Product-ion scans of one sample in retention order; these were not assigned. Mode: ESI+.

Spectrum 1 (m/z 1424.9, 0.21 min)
Ion m/z: 945.1 1001.8 1076.6 1100.4 1101.3 1125.0 1345.6 1387.9 1424.5
RA: 7 15 7 34 15 6 5 13 100

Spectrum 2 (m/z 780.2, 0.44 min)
Ion m/z: 507.4 546.2 548.4 558.1 575.4 576.2 585.4 586.0 604.3 643.2 644.3 653.5 654.3 662.2 663.2 664.2 711.4 712.4 721.0 722.3 762.6 780.1
RA: 25 45 11 12 26 40 18 21 16 50 62 21 16 16 23 60 26 100 14 15 43 27

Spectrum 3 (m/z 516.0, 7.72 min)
Ion m/z: 153.9 191.7 197.7 208.9 219.0 236.8 245.8 252.9 255.0 280.3 281.0 283.9 300.9 318.3 318.9 344.8 361.6 418.2 434.0 449.9 452.0 498.1
RA: 6 1 8 2 2 7 1 4 15 2 7 2 34 1 86 53 1 1 3 2 100 13

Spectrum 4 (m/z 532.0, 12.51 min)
Ion m/z: 153.9 181.8 197.8 299.9 316.9 334.9 360.8 434.0 514.1
RA: 8 7 4 1 18 100 12 1 10

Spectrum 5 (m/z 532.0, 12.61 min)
Ion m/z: 153.9 181.8 197.8 235.9 316.9 334.9 360.8 434.0 514.1
RA: 6 9 3 1 15 100 14 2 11

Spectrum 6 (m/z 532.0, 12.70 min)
Ion m/z: 153.9 181.7 197.3 197.9 316.8 334.9 360.8 434.0 514.1
RA: 11 10 1 2 12 100 14 2 9

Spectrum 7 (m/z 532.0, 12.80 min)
Ion m/z: 153.9 181.8 197.7 261.0 299.2 299.8 316.9 334.2 334.9 360.8 434.1 514.1
RA: 7 8 2 1 1 2 16 2 100 17 2 17

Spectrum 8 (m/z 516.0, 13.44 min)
Ion m/z: 156.0 197.8 301.0 318.9 360.8 498.2
RA: 1 4 57 100 84 2

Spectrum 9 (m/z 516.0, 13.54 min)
Ion m/z: 155.9 197.8 272.8 301.0 318.2 318.9 360.8 498.1
RA: 2 3 2 44 1 100 71 4

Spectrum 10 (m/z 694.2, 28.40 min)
Ion m/z: 254.0 308.6 359.9 459.6 480.2 480.9 482.1 483.0 500.3 519.5 577.2 578.8 595.0 596.0 622.2 623.1 625.8 694.2
RA: 2 2 10 4 2 3 23 5 9 2 29 5 82 11 2 10 3 100

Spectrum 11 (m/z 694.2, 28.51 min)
Ion m/z: 307.3 312.2 344.6 382.8 414.0 452.0 465.2 481.9 495.6 529.0 577.0 578.0 595.0 595.9 622.0 694.3
RA: 3 1 2 1 7 2 5 15 3 3 26 6 100 4 5 48

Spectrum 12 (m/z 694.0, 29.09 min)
Ion m/z: 432.4 441.8 472.6 479.8 481.9 552.4 577.0 585.4 595.0 622.1 632.8 636.0 647.5 675.7 694.3
RA: 3 2 4 2 5 4 28 5 66 2 8 3 8 5 100

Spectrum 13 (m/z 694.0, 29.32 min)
Ion m/z: 380.9 479.9 482.0 547.6 552.1 577.2 595.0 621.9 676.1 692.4 694.2
RA: 29 14 20 4 3 44 100 15 4 9 43

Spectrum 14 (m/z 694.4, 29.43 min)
Ion m/z: 381.2 452.1 459.3 482.0 482.9 577.0 578.3 595.1 596.1 615.8 694.2
RA: 6 4 2 17 5 8 6 62 25 3 100

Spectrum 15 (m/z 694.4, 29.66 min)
Ion m/z: 287.5 308.2 337.2 344.4 345.7 350.9 381.0 454.0 470.7 480.1 482.1 483.1 506.5 577.3 578.5 595.1 596.1 613.3 622.4 677.3 694.3
RA: 4 2 10 5 2 5 7 8 3 9 23 2 10 31 3 54 29 10 9 2 100

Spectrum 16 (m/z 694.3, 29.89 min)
Ion m/z: 224.6 477.0 482.0 483.3 577.0 577.8 595.1 596.0 648.6 659.0 694.3
RA: 8 6 39 3 14 12 100 54 1 2 87

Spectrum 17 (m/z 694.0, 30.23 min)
Ion m/z: 480.2 482.2 577.0 594.0 595.1 622.0 694.2
RA: 4 40 43 5 100 7 32

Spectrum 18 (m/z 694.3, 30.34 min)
Ion m/z: 308.5 341.0 480.0 482.0 483.1 549.2 551.9 576.5 577.2 578.1 592.4 595.0 595.9 621.9 623.0 694.2
RA: 8 2 5 6 1 8 8 15 10 5 3 85 60 14 12 100

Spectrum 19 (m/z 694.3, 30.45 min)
Ion m/z: 335.6 344.6 479.9 482.0 524.4 552.1 557.4 577.0 578.3 595.1 596.0 622.2 631.2 694.3
RA: 6 5 4 19 8 3 3 38 15 60 7 13 3 100

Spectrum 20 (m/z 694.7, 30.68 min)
Ion m/z: 341.8 480.0 481.9 483.5 527.0 577.6 593.3 595.3 596.0 601.4 621.5 622.2 623.5 675.9 689.0
RA: 13 33 43 16 8 51 3 100 57 3 17 13 24 5 5

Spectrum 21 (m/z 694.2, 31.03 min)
Ion m/z: 345.0 362.6 384.9 452.9 480.2 481.9 550.4 577.0 578.1 595.0 596.2 623.2 694.4
RA: 4 3 7 11 8 18 4 25 1 100 17 23 85

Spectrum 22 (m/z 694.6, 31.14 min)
Ion m/z: 309.0 381.1 413.8 480.0 481.8 483.0 577.0 578.1 595.0 596.0 614.4 621.8 648.3 694.2
RA: 1 2 2 3 23 7 4 13 24 9 2 2 10 100

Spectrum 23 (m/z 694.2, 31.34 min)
Ion m/z: 226.5 358.4 441.8 461.0 481.3 482.1 483.4 556.1 577.0 577.7 595.1 613.0 622.1 694.3
RA: 6 22 3 7 28 41 7 8 23 9 100 4 39 28

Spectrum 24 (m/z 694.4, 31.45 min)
Ion m/z: 480.1 482.0 483.2 576.7 577.4 578.2 595.0 596.0 622.1 623.3 630.8 694.1
RA: 3 22 11 17 12 5 86 25 10 2 1 100

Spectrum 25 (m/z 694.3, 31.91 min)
Ion m/z: 340.9 482.0 483.3 524.2 577.2 578.2 595.1 596.0 694.1
RA: 4 14 8 3 33 2 24 53 100

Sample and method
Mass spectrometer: LCQ Classic
Preparation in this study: Cyanobacterial extracts fractionated into nine fractions by polarity; LC-MS/MS on an LCQ Classic.
Run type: standard
Material: carmaphycin B
Data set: Molecular networking as a dereplication strategy-Figure 3
